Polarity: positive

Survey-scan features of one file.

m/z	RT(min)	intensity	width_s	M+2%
108.973	19.27	5.1e0	3	-
106.996	19.30	5.1e0	4	-
193.923	19.31	1.2e1	5	-
102.102	19.31	6.1e0	4	-
111.035	19.32	6.1e0	4	-
241.872	19.33	8.4e0	6	-
163.943	19.34	1.5e1	7	-
143.962	19.37	2.5e1	4	-
223.056	19.37	7.1e0	4	-
258.878	19.38	2.2e1	3	-
146.938	19.38	2.1e1	11	-
128.953	19.39	3.5e1	17	-
102.096	19.39	7.1e0	4	-
184.991	19.39	7.1e0	5	-
163.939	19.40	1.6e1	8	-
263.857	19.40	1.0e1	3	-
135.946	19.41	3.9e1	6	-
142.962	19.43	1.9e1	5	-
